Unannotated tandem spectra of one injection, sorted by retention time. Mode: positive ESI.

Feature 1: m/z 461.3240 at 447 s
95.087 / 17 | 107.085 / 18 | 119.086 / 14 | 145.098 / 13
161.133 / 13 | 182.106 / 11 | 189.099 / 11 | 231.139 / 16
233.224 / 12 | 275.271 / 21 | 315.228 / 14 | 361.318 / 13
401.296 / 23 | 409.347 / 17 | 427.352 / 15 | 441.360 / 22
443.310 / 50 | 443.355 / 24 | 445.358 / 44 | 458.329 / 13
459.346 / 100 | 461.319 / 63

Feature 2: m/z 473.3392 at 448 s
109.102 / 5 | 120.965 / 11 | 175.154 / 5 | 203.184 / 6
249.085 / 5 | 361.208 / 8 | 411.319 / 5 | 413.346 / 5
424.335 / 6 | 425.339 / 11 | 435.320 / 5 | 439.361 / 5
453.335 / 26 | 454.345 / 5 | 455.345 / 9 | 456.348 / 5
457.330 / 7 | 470.362 / 7 | 471.363 / 100 | 473.342 / 63

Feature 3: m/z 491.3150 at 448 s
95.107 / 6 | 111.016 / 4 | 119.098 / 5 | 135.123 / 4
202.123 / 4 | 205.117 / 4 | 228.139 / 6 | 232.138 / 4
263.164 / 4 | 283.270 / 4 | 301.134 / 4 | 370.221 / 4
383.299 / 4 | 449.307 / 4 | 451.327 / 6 | 453.342 / 4
470.359 / 7 | 471.351 / 5 | 473.362 / 7 | 488.374 / 11
489.357 / 55 | 491.315 / 100

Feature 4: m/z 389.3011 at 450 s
109.064 / 3 | 119.084 / 3 | 125.126 / 2 | 145.107 / 4
165.094 / 3 | 203.144 / 3 | 217.072 / 5 | 219.213 / 4
227.027 / 3 | 234.155 / 3 | 243.171 / 2 | 259.162 / 3
285.224 / 3 | 327.304 / 3 | 331.310 / 3 | 361.266 / 3
368.200 / 3 | 371.177 / 3 | 371.301 / 3 | 373.300 / 5
387.261 / 2 | 389.303 / 100

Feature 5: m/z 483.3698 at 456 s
83.086 / 4 | 97.103 / 6 | 123.081 / 3 | 125.097 / 8
143.113 / 4 | 171.095 / 4 | 189.112 / 9 | 227.126 / 3
239.245 / 2 | 313.273 / 3 | 421.301 / 3 | 425.309 / 2
441.330 / 4 | 445.370 / 2 | 446.363 / 3 | 449.401 / 3
464.355 / 2 | 464.399 / 3 | 467.364 / 4 | 480.342 / 3
481.347 / 11 | 483.372 / 100

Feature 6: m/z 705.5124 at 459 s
95.090 / 4 | 145.105 / 4 | 184.071 / 10 | 244.129 / 4
257.255 / 5 | 271.087 / 4 | 284.150 / 3 | 403.252 / 4
405.283 / 4 | 406.346 / 4 | 413.351 / 4 | 459.340 / 4
469.247 / 5 | 545.435 / 5 | 575.362 / 4 | 614.302 / 4
622.428 / 4 | 702.426 / 6 | 702.528 / 5 | 703.445 / 12
703.509 / 14 | 705.509 / 100

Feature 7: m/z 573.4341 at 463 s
101.062 / 2 | 107.049 / 2 | 135.064 / 2 | 173.076 / 3
182.108 / 2 | 203.106 / 2 | 239.146 / 2 | 266.146 / 2
271.220 / 2 | 367.377 / 2 | 436.299 / 2 | 441.330 / 2
459.331 / 2 | 497.389 / 2 | 553.394 / 2 | 556.428 / 2
557.424 / 2 | 570.389 / 2 | 571.241 / 2 | 571.394 / 5
571.420 / 4 | 573.434 / 100

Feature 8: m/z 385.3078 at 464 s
81.067 / 5 | 96.087 / 4 | 99.046 / 5 | 107.086 / 5
111.119 / 5 | 146.118 / 5 | 147.117 / 6 | 151.080 / 4
159.123 / 5 | 185.137 / 5 | 220.184 / 5 | 269.243 / 4
275.268 / 7 | 329.321 / 4 | 330.308 / 4 | 365.298 / 12
365.342 / 4 | 367.337 / 8 | 369.398 / 4 | 383.278 / 9
383.370 / 4 | 385.307 / 100

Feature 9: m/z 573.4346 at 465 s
95.095 / 2 | 100.082 / 2 | 133.100 / 3 | 135.118 / 2
138.907 / 2 | 139.074 / 2 | 160.120 / 2 | 167.942 / 2
233.142 / 2 | 249.189 / 2 | 277.209 / 2 | 359.193 / 2
411.375 / 2 | 454.242 / 2 | 502.761 / 2 | 530.488 / 2
535.402 / 2 | 537.054 / 2 | 558.407 / 2 | 570.382 / 2
571.394 / 5 | 573.437 / 100

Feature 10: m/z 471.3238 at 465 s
120.966 / 11 | 123.112 / 7 | 138.975 / 6 | 145.100 / 5
161.132 / 12 | 195.139 / 5 | 205.196 / 6 | 219.140 / 7
231.209 / 19 | 233.092 / 8 | 247.066 / 6 | 259.211 / 6
345.215 / 14 | 359.197 / 7 | 391.340 / 6 | 425.336 / 7
427.318 / 7 | 427.357 / 26 | 468.339 / 9 | 469.332 / 18
469.366 / 31 | 471.325 / 100

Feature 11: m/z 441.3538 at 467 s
125.100 / 1 | 133.100 / 2 | 135.114 / 1 | 175.114 / 1
231.174 / 2 | 259.246 / 1 | 287.202 / 1 | 309.310 / 1
383.334 / 3 | 403.359 / 1 | 405.300 / 2 | 409.353 / 2
421.348 / 3 | 422.368 / 2 | 423.322 / 4 | 424.328 / 2
425.341 / 29 | 426.339 / 7 | 438.347 / 4 | 438.512 / 1
439.326 / 5 | 441.354 / 100

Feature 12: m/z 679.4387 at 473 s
108.084 / 4 | 157.102 / 4 | 183.102 / 4 | 184.072 / 9
189.168 / 4 | 213.110 / 5 | 227.141 / 4 | 237.240 / 4
241.143 / 5 | 311.291 / 16 | 312.319 / 4 | 383.321 / 4
421.182 / 5 | 423.194 / 8 | 435.359 / 3 | 505.338 / 7
659.543 / 3 | 675.489 / 4 | 676.506 / 8 | 677.429 / 21
677.494 / 11 | 679.442 / 100

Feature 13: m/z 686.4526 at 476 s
89.062 / 4 | 176.117 / 5 | 177.160 / 5 | 189.129 / 5
203.083 / 5 | 217.109 / 5 | 304.231 / 5 | 340.292 / 6
383.203 / 5 | 395.326 / 5 | 401.271 / 5 | 419.280 / 5
557.461 / 5 | 613.440 / 6 | 627.427 / 5 | 657.940 / 5
662.246 / 5 | 669.964 / 5 | 683.452 / 10 | 683.966 / 15
684.478 / 10 | 686.449 / 100

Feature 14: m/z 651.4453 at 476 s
135.085 / 9 | 137.102 / 7 | 184.073 / 7 | 217.167 / 10
253.171 / 7 | 319.219 / 6 | 329.209 / 7 | 395.212 / 10
397.190 / 6 | 504.361 / 8 | 555.359 / 6 | 593.463 / 7
599.391 / 9 | 648.137 / 8 | 648.447 / 18 | 648.525 / 7
649.358 / 6 | 649.427 / 25 | 649.443 / 29 | 649.497 / 16
649.919 / 11 | 651.444 / 100

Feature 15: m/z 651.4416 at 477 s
83.087 / 7 | 95.087 / 8 | 133.087 / 8 | 166.084 / 9
173.126 / 11 | 184.073 / 14 | 217.105 / 16 | 311.291 / 12
311.332 / 10 | 312.311 / 10 | 315.130 / 8 | 325.318 / 9
356.284 / 10 | 435.306 / 8 | 491.342 / 10 | 618.511 / 8
648.444 / 14 | 648.488 / 14 | 649.432 / 50 | 649.505 / 16
649.919 / 8 | 651.444 / 100

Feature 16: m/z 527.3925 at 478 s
124.115 / 1 | 133.104 / 1 | 135.122 / 1 | 139.074 / 1
165.130 / 1 | 187.153 / 1 | 265.074 / 1 | 287.235 / 1
334.251 / 1 | 356.233 / 1 | 367.303 / 1 | 381.329 / 1
393.356 / 1 | 423.363 / 1 | 449.349 / 1 | 461.337 / 1
463.420 / 1 | 483.322 / 1 | 524.383 / 1 | 525.320 / 1
525.378 / 3 | 527.394 / 100

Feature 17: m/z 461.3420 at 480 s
109.102 / 2 | 119.087 / 2 | 123.114 / 4 | 143.088 / 2
165.097 / 2 | 189.127 / 2 | 190.108 / 3 | 217.199 / 2
235.149 / 3 | 235.244 / 2 | 273.265 / 2 | 311.290 / 16
312.299 / 4 | 397.361 / 2 | 422.326 / 2 | 423.359 / 2
441.336 / 2 | 443.364 / 2 | 458.328 / 3 | 458.399 / 3
459.340 / 31 | 461.341 / 100

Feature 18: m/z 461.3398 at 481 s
95.087 / 4 | 109.066 / 2 | 125.099 / 2 | 133.103 / 4
155.090 / 2 | 165.091 / 1 | 189.165 / 3 | 201.085 / 2
209.115 / 2 | 213.166 / 2 | 245.152 / 2 | 246.191 / 1
273.207 / 2 | 281.228 / 2 | 308.171 / 1 | 311.297 / 7
312.301 / 2 | 423.328 / 2 | 443.346 / 3 | 458.359 / 2
459.353 / 17 | 461.342 / 100

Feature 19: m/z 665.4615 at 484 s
95.083 / 2 | 158.963 / 3 | 183.088 / 3 | 193.093 / 3
201.160 / 2 | 211.092 / 4 | 271.222 / 2 | 273.259 / 2
277.213 / 4 | 309.174 / 3 | 321.315 / 2 | 409.220 / 6
410.225 / 4 | 439.331 / 3 | 455.411 / 3 | 477.349 / 5
505.346 / 8 | 506.341 / 2 | 662.425 / 6 | 662.460 / 4
663.463 / 17 | 665.459 / 100

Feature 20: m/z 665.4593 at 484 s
93.071 / 2 | 109.100 / 3 | 173.085 / 2 | 184.073 / 4
225.960 / 3 | 241.255 / 2 | 343.225 / 2 | 381.329 / 2
409.216 / 8 | 409.267 / 3 | 410.217 / 2 | 411.075 / 2
455.355 / 3 | 477.341 / 5 | 505.365 / 2 | 607.338 / 2
647.362 / 2 | 662.455 / 6 | 662.869 / 2 | 663.423 / 10
663.474 / 12 | 665.461 / 100

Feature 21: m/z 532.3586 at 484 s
99.029 / 7 | 99.078 / 8 | 101.097 / 5 | 107.083 / 6
109.100 / 6 | 125.101 / 7 | 142.125 / 7 | 145.058 / 5
161.042 / 6 | 197.128 / 7 | 210.120 / 7 | 227.133 / 7
251.120 / 14 | 254.138 / 6 | 355.124 / 8 | 493.409 / 6
521.364 / 15 | 529.384 / 27 | 530.298 / 6 | 530.392 / 8
530.472 / 6 | 532.360 / 100

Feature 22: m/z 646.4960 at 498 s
109.098 / 4 | 165.083 / 4 | 168.049 / 4 | 181.982 / 5
191.179 / 7 | 197.047 / 4 | 209.130 / 4 | 213.157 / 4
295.194 / 4 | 307.110 / 5 | 331.222 / 4 | 390.254 / 4
562.423 / 4 | 572.477 / 6 | 625.415 / 5 | 642.417 / 4
643.443 / 5 | 643.479 / 8 | 644.001 / 7 | 644.445 / 5
644.523 / 4 | 646.498 / 100

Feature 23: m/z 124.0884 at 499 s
82.066 / 3 | 83.048 / 3 | 124.086 / 100

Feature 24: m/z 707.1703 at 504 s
170.041 / 8 | 189.054 / 9 | 223.067 / 10 | 227.048 / 7
268.004 / 8 | 297.081 / 7 | 355.074 / 11 | 356.061 / 8
357.082 / 9 | 371.103 / 7 | 373.116 / 12 | 446.125 / 8
451.328 / 14 | 495.344 / 8 | 690.486 / 7 | 703.461 / 19
703.540 / 19 | 704.469 / 20 | 704.533 / 17 | 705.238 / 10
705.495 / 19 | 707.168 / 100

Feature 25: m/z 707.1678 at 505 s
167.105 / 7 | 174.134 / 9 | 225.035 / 9 | 268.003 / 8
285.011 / 8 | 301.062 / 7 | 356.054 / 8 | 358.228 / 7
372.100 / 12 | 373.106 / 15 | 383.196 / 8 | 453.254 / 10
672.117 / 7 | 686.507 / 8 | 703.503 / 14 | 703.572 / 8
704.484 / 10 | 704.561 / 10 | 705.456 / 9 | 705.497 / 10
705.539 / 13 | 707.164 / 100

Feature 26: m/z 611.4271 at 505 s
111.121 / 7 | 123.113 / 8 | 159.128 / 6 | 170.120 / 5
174.161 / 8 | 185.134 / 6 | 191.084 / 8 | 197.131 / 7
205.100 / 5 | 224.253 / 6 | 243.168 / 7 | 256.824 / 21
374.201 / 6 | 395.370 / 6 | 423.360 / 13 | 424.357 / 11
425.373 / 6 | 608.472 / 8 | 609.259 / 7 | 609.369 / 12
609.438 / 7 | 611.423 / 100

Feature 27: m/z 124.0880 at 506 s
81.033 / 3 | 83.061 / 11 | 124.087 / 100

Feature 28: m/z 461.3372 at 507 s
85.106 / 5 | 95.051 / 5 | 125.127 / 6 | 138.141 / 5
147.070 / 9 | 151.075 / 5 | 153.089 / 5 | 161.137 / 5
179.145 / 5 | 204.065 / 5 | 221.151 / 5 | 271.245 / 8
287.197 / 5 | 347.173 / 8 | 402.335 / 7 | 403.230 / 7
424.384 / 5 | 427.353 / 7 | 441.373 / 13 | 443.325 / 9
459.343 / 23 | 461.339 / 100

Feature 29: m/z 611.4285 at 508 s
97.067 / 6 | 119.086 / 7 | 135.003 / 6 | 145.085 / 5
170.029 / 7 | 173.113 / 6 | 201.866 / 5 | 205.184 / 5
219.186 / 6 | 283.079 / 7 | 310.362 / 7 | 313.771 / 6
351.311 / 6 | 355.299 / 5 | 411.369 / 7 | 423.356 / 12
467.379 / 7 | 563.915 / 5 | 608.487 / 11 | 609.440 / 8
609.477 / 12 | 611.423 / 100

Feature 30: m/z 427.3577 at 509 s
81.069 / 11 | 83.080 / 9 | 109.105 / 10 | 163.145 / 15
171.114 / 13 | 177.165 / 16 | 179.102 / 16 | 189.161 / 9
191.184 / 9 | 205.195 / 48 | 217.197 / 14 | 231.056 / 13
245.143 / 13 | 249.234 / 11 | 253.195 / 10 | 343.270 / 22
407.735 / 9 | 411.363 / 21 | 412.373 / 18 | 413.384 / 17
425.333 / 27 | 427.360 / 100

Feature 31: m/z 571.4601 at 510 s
83.085 / 4 | 97.104 / 7 | 117.088 / 3 | 145.094 / 3
162.135 / 4 | 168.109 / 3 | 173.114 / 3 | 225.076 / 5
273.166 / 3 | 309.129 / 3 | 314.274 / 4 | 317.171 / 16
318.173 / 5 | 407.053 / 3 | 411.360 / 5 | 423.359 / 8
424.357 / 4 | 486.375 / 3 | 489.333 / 3 | 508.024 / 3
569.446 / 18 | 571.457 / 100

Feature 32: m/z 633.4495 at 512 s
107.081 / 5 | 116.126 / 10 | 117.090 / 6 | 188.897 / 5
191.898 / 5 | 245.149 / 7 | 265.964 / 6 | 293.212 / 5
307.184 / 7 | 335.151 / 6 | 445.330 / 6 | 467.379 / 9
469.374 / 6 | 567.000 / 5 | 615.451 / 7 | 629.489 / 7
630.444 / 12 | 630.499 / 8 | 631.347 / 7 | 631.410 / 10
631.480 / 11 | 633.443 / 100

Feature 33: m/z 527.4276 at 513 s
159.075 / 6 | 163.912 / 9 | 169.112 / 8 | 177.125 / 8
190.889 / 9 | 217.080 / 8 | 233.226 / 8 | 235.984 / 5
237.230 / 7 | 256.183 / 7 | 261.138 / 6 | 271.240 / 8
362.257 / 6 | 430.350 / 7 | 438.354 / 5 | 448.384 / 7
459.131 / 8 | 465.315 / 10 | 491.309 / 6 | 524.854 / 8
525.409 / 9 | 527.428 / 100

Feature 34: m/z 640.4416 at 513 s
87.042 / 8 | 115.112 / 12 | 119.086 / 10 | 124.093 / 8
149.132 / 8 | 159.117 / 10 | 199.095 / 7 | 213.162 / 8
214.153 / 9 | 234.830 / 8 | 273.264 / 10 | 275.047 / 8
285.222 / 8 | 343.174 / 8 | 359.199 / 9 | 427.357 / 8
483.358 / 8 | 518.852 / 7 | 637.427 / 9 | 637.468 / 9
638.476 / 12 | 640.447 / 100

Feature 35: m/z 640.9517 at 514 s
123.081 / 19 | 125.095 / 20 | 173.163 / 15 | 184.073 / 16
208.052 / 15 | 211.093 / 14 | 216.166 / 24 | 244.188 / 17
257.188 / 18 | 268.259 / 14 | 315.186 / 17 | 329.171 / 19
330.732 / 16 | 411.353 / 16 | 453.290 / 14 | 490.220 / 17
543.511 / 15 | 637.453 / 30 | 637.663 / 16 | 637.992 / 16
638.478 / 31 | 640.944 / 100

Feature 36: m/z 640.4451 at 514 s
115.109 / 3 | 145.112 / 3 | 149.099 / 3 | 185.136 / 4
214.136 / 4 | 215.140 / 4 | 223.081 / 4 | 301.720 / 3
341.024 / 3 | 350.218 / 3 | 355.257 / 4 | 407.363 / 4
416.206 / 5 | 444.750 / 4 | 467.371 / 4 | 511.271 / 5
588.464 / 4 | 603.864 / 3 | 636.149 / 4 | 637.454 / 5
638.468 / 8 | 640.444 / 100

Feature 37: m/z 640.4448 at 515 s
93.072 / 6 | 109.100 / 6 | 121.101 / 8 | 133.101 / 7
149.095 / 6 | 157.079 / 7 | 165.095 / 9 | 177.122 / 6
253.221 / 6 | 272.193 / 6 | 359.248 / 8 | 401.013 / 6
439.327 / 9 | 443.367 / 6 | 467.359 / 10 | 563.379 / 8
619.492 / 7 | 637.431 / 8 | 637.977 / 7 | 638.416 / 6
638.473 / 7 | 640.445 / 100

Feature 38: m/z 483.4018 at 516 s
81.070 / 6 | 121.062 / 7 | 127.114 / 5 | 130.068 / 6
159.081 / 8 | 173.141 / 6 | 178.116 / 7 | 217.166 / 10
244.189 / 6 | 296.151 / 6 | 401.201 / 5 | 405.424 / 5
423.255 / 6 | 432.460 / 6 | 443.379 / 6 | 446.405 / 5
447.432 / 7 | 465.426 / 6 | 465.469 / 6 | 469.401 / 7
481.352 / 11 | 483.401 / 100

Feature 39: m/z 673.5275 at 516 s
81.071 / 8 | 95.088 / 8 | 135.114 / 5 | 161.128 / 6
189.056 / 5 | 189.189 / 6 | 191.020 / 7 | 193.084 / 5
250.897 / 5 | 263.140 / 7 | 281.141 / 7 | 324.245 / 5
375.292 / 5 | 402.230 / 7 | 416.243 / 7 | 419.257 / 5
554.396 / 6 | 669.886 / 8 | 670.435 / 6 | 670.499 / 12
671.469 / 14 | 673.523 / 100

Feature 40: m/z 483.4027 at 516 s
81.068 / 11 | 83.087 / 5 | 93.031 / 6 | 125.131 / 6
135.078 / 8 | 173.141 / 6 | 213.110 / 6 | 257.250 / 11
274.237 / 8 | 280.983 / 6 | 342.771 / 5 | 357.198 / 7
421.371 / 6 | 446.412 / 5 | 463.392 / 5 | 466.451 / 7
480.507 / 9 | 481.262 / 7 | 481.364 / 10 | 481.514 / 12
481.544 / 7 | 483.404 / 100

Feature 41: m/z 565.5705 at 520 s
81.072 / 10 | 170.105 / 9 | 252.111 / 11 | 269.026 / 8
281.285 / 11 | 282.281 / 86 | 283.296 / 12 | 296.179 / 10
299.303 / 36 | 300.311 / 24 | 309.323 / 18 | 310.311 / 100
311.320 / 20 | 313.202 / 9 | 327.337 / 24 | 328.330 / 9
376.352 / 10 | 505.249 / 11 | 506.455 / 11 | 562.411 / 11
563.374 / 23 | 563.422 / 16

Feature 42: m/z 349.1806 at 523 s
119.084 / 8 | 125.081 / 6 | 237.112 / 6 | 259.026 / 9
293.123 / 6 | 332.125 / 6 | 347.166 / 6 | 349.184 / 100

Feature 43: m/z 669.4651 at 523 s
103.076 / 6 | 105.069 / 8 | 131.059 / 6 | 182.076 / 5
184.072 / 9 | 201.056 / 8 | 227.164 / 9 | 234.120 / 7
258.051 / 6 | 284.785 / 6 | 419.737 / 6 | 422.352 / 8
487.342 / 7 | 488.313 / 7 | 497.336 / 6 | 511.381 / 6
588.379 / 6 | 653.540 / 6 | 667.414 / 8 | 667.486 / 10
667.527 / 6 | 669.467 / 100

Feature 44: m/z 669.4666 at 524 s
117.096 / 7 | 231.164 / 8 | 271.099 / 6 | 282.281 / 7
287.141 / 7 | 299.058 / 7 | 299.306 / 8 | 349.238 / 6
363.165 / 11 | 388.279 / 7 | 414.242 / 7 | 415.321 / 6
432.296 / 11 | 442.198 / 7 | 532.354 / 6 | 596.582 / 10
608.541 / 7 | 650.055 / 10 | 666.440 / 7 | 666.965 / 7
667.429 / 10 | 669.464 / 100

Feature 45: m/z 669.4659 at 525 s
116.077 / 3 | 117.093 / 3 | 170.198 / 4 | 201.110 / 4
214.156 / 4 | 215.157 / 4 | 230.214 / 3 | 262.137 / 3
271.175 / 4 | 273.250 / 4 | 315.146 / 3 | 350.210 / 3
360.285 / 5 | 386.309 / 3 | 405.381 / 3 | 555.292 / 3
649.472 / 4 | 666.538 / 3 | 666.985 / 5 | 667.475 / 12
667.534 / 4 | 669.465 / 100

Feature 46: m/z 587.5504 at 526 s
82.948 / 5 | 133.102 / 6 | 143.106 / 9 | 152.097 / 7
154.096 / 6 | 197.122 / 5 | 209.081 / 7 | 251.238 / 5
273.128 / 5 | 331.956 / 10 | 393.976 / 6 | 400.858 / 6
411.364 / 15 | 412.365 / 8 | 417.086 / 5 | 475.342 / 5
558.012 / 16 | 584.427 / 12 | 585.408 / 9 | 585.471 / 92
586.032 / 12 | 587.553 / 100

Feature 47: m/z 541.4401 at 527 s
93.070 / 6 | 95.087 / 8 | 110.078 / 6 | 144.069 / 6
159.126 / 10 | 181.088 / 8 | 200.863 / 7 | 208.110 / 6
240.886 / 8 | 242.126 / 6 | 257.038 / 8 | 265.211 / 7
267.202 / 6 | 279.826 / 6 | 351.301 / 7 | 409.101 / 8
411.364 / 10 | 449.395 / 7 | 538.257 / 7 | 538.881 / 8
539.167 / 6 | 541.446 / 100

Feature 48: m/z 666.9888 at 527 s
97.102 / 51 | 175.133 / 44 | 190.091 / 59 | 216.187 / 41
233.044 / 64 | 255.152 / 44 | 278.232 / 46 | 299.298 / 52
387.227 / 41 | 391.307 / 43 | 401.243 / 43 | 445.274 / 51
447.312 / 48 | 551.342 / 52 | 552.331 / 66 | 622.016 / 43
623.013 / 43 | 623.048 / 46 | 663.492 / 100 | 664.472 / 59
665.052 / 48 | 665.478 / 44

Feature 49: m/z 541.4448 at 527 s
99.094 / 3 | 217.203 / 3 | 218.079 / 3 | 239.161 / 3
239.931 / 3 | 243.134 / 3 | 259.162 / 5 | 261.151 / 3
271.208 / 4 | 282.278 / 3 | 283.817 / 4 | 286.995 / 4
295.237 / 4 | 299.295 / 3 | 318.031 / 3 | 355.146 / 3
424.362 / 3 | 521.388 / 4 | 521.429 / 4 | 539.196 / 4
539.432 / 5 | 541.445 / 100

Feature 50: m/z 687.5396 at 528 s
81.031 / 5 | 87.078 / 5 | 117.089 / 5 | 123.119 / 5
124.085 / 7 | 135.122 / 8 | 227.229 / 5 | 285.279 / 12
291.157 / 7 | 294.040 / 5 | 297.261 / 5 | 308.839 / 7
319.219 / 5 | 324.201 / 6 | 420.261 / 6 | 517.321 / 8
545.197 / 5 | 665.513 / 6 | 684.118 / 5 | 685.367 / 5
685.513 / 19 | 687.531 / 100

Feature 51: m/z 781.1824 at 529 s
99.080 / 8 | 115.073 / 8 | 190.901 / 8 | 196.107 / 9
207.097 / 7 | 225.039 / 9 | 268.213 / 8 | 281.703 / 9
299.062 / 13 | 353.239 / 8 | 356.075 / 11 | 359.052 / 7
372.116 / 10 | 373.098 / 14 | 422.256 / 8 | 555.242 / 9
777.519 / 8 | 778.532 / 8 | 778.590 / 8 | 778.869 / 9
779.534 / 7 | 781.184 / 100

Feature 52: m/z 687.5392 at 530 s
85.100 / 3 | 101.099 / 3 | 123.042 / 2 | 137.107 / 2
193.073 / 3 | 233.170 / 3 | 241.140 / 2 | 247.155 / 3
270.213 / 4 | 330.136 / 2 | 333.965 / 3 | 342.726 / 3
373.260 / 3 | 401.241 / 4 | 431.311 / 3 | 513.147 / 2
605.538 / 4 | 625.317 / 2 | 685.445 / 5 | 685.513 / 3
685.531 / 3 | 687.537 / 100

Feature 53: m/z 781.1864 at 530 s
135.082 / 13 | 145.125 / 15 | 203.127 / 14 | 223.059 / 22
225.044 / 21 | 226.051 / 14 | 284.816 / 18 | 299.066 / 21
300.063 / 24 | 335.209 / 21 | 342.016 / 12 | 357.060 / 21
372.097 / 24 | 373.110 / 16 | 446.117 / 20 | 505.132 / 26
530.722 / 16 | 722.214 / 15 | 725.044 / 13 | 738.494 / 17
778.208 / 30 | 781.191 / 100

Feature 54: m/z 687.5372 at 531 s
81.031 / 11 | 108.090 / 5 | 115.115 / 5 | 186.129 / 5
197.228 / 4 | 235.156 / 8 | 241.192 / 6 | 285.268 / 5
331.741 / 4 | 351.183 / 6 | 357.284 / 6 | 365.079 / 4
384.764 / 5 | 427.289 / 5 | 446.318 / 5 | 485.199 / 5
495.400 / 5 | 521.405 / 4 | 685.299 / 5 | 685.462 / 9
685.534 / 11 | 687.537 / 100

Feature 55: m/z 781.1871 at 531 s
80.949 / 10 | 83.086 / 9 | 156.101 / 8 | 173.086 / 8
175.136 / 8 | 267.999 / 9 | 281.053 / 12 | 287.178 / 13
299.078 / 9 | 300.062 / 16 | 368.274 / 14 | 413.320 / 12
523.401 / 10 | 555.853 / 13 | 655.935 / 9 | 668.511 / 10
766.122 / 9 | 777.529 / 11 | 777.575 / 11 | 778.617 / 11
779.534 / 11 | 781.188 / 100

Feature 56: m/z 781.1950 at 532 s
81.030 / 12 | 111.083 / 10 | 115.081 / 14 | 166.128 / 12
184.071 / 12 | 215.172 / 12 | 223.057 / 11 | 239.141 / 10
262.205 / 14 | 284.813 / 12 | 299.067 / 20 | 301.066 / 10
356.073 / 16 | 371.103 / 23 | 373.100 / 13 | 439.301 / 12
696.975 / 10 | 739.013 / 10 | 742.521 / 10 | 778.537 / 15
779.578 / 14 | 781.193 / 100

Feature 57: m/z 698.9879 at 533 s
99.081 / 7 | 175.135 / 10 | 190.904 / 9 | 215.153 / 8
229.158 / 7 | 243.184 / 8 | 285.131 / 8 | 307.032 / 8
432.305 / 10 | 453.759 / 7 | 516.469 / 7 | 584.388 / 7
641.254 / 7 | 661.494 / 8 | 679.540 / 7 | 695.508 / 8
695.717 / 9 | 696.507 / 100 | 696.878 / 8 | 697.009 / 63
697.095 / 7 | 698.986 / 87

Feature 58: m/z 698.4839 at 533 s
90.976 / 8 | 101.088 / 6 | 133.087 / 9 | 189.115 / 9
203.058 / 8 | 246.182 / 7 | 247.919 / 7 | 263.181 / 11
358.799 / 10 | 358.822 / 10 | 370.846 / 10 | 372.103 / 8
380.238 / 7 | 399.294 / 7 | 419.241 / 14 | 532.036 / 8
607.285 / 7 | 658.435 / 9 | 666.785 / 7 | 695.526 / 7
696.510 / 74 | 698.487 / 100

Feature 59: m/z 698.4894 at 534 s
149.123 / 6 | 166.093 / 6 | 175.131 / 7 | 191.896 / 6
192.902 / 6 | 214.162 / 5 | 247.831 / 5 | 251.161 / 4
273.054 / 6 | 301.216 / 5 | 323.082 / 6 | 349.197 / 7
367.052 / 5 | 471.349 / 6 | 485.720 / 4 | 575.554 / 5
695.476 / 7 | 695.518 / 7 | 695.628 / 6 | 696.048 / 6
696.506 / 42 | 698.482 / 100

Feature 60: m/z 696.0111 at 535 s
190.900 / 100 | 191.809 / 28 | 231.937 / 20 | 243.189 / 41
267.043 / 30 | 272.199 / 48 | 304.704 / 32 | 310.164 / 21
342.806 / 22 | 361.266 / 27 | 365.294 / 28 | 367.286 / 23
438.309 / 22 | 441.182 / 24 | 518.337 / 23 | 526.732 / 25
613.662 / 21 | 661.463 / 21 | 676.493 / 23 | 693.456 / 29
693.523 / 28 | 694.451 / 26

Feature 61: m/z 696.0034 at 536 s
87.062 / 31 | 115.112 / 57 | 173.158 / 43 | 182.071 / 42
188.945 / 31 | 190.907 / 100 | 214.157 / 40 | 235.182 / 39
282.293 / 36 | 356.368 / 36 | 359.048 / 40 | 426.401 / 31
569.425 / 31 | 597.401 / 30 | 671.773 / 33 | 683.725 / 33
692.818 / 64 | 693.423 / 43 | 693.503 / 52 | 693.565 / 88
694.032 / 60 | 696.001 / 64

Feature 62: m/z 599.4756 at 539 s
81.037 / 7 | 119.087 / 6 | 155.068 / 4 | 191.176 / 8
197.011 / 7 | 203.026 / 5 | 216.126 / 5 | 265.153 / 6
327.261 / 5 | 390.236 / 4 | 397.068 / 7 | 411.363 / 100
412.336 / 8 | 412.367 / 37 | 414.364 / 8 | 489.371 / 5
495.315 / 7 | 554.167 / 4 | 569.482 / 5 | 584.479 / 4
597.689 / 5

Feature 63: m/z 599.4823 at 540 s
82.944 / 7 | 132.986 / 7 | 164.071 / 6 | 173.076 / 14
175.136 / 7 | 208.886 / 5 | 227.984 / 5 | 261.129 / 7
280.971 / 7 | 347.117 / 6 | 351.219 / 11 | 409.257 / 7
411.364 / 62 | 412.369 / 19 | 427.159 / 6 | 441.342 / 8
511.411 / 5 | 575.333 / 6 | 597.281 / 6 | 597.386 / 9
597.731 / 7 | 599.483 / 100
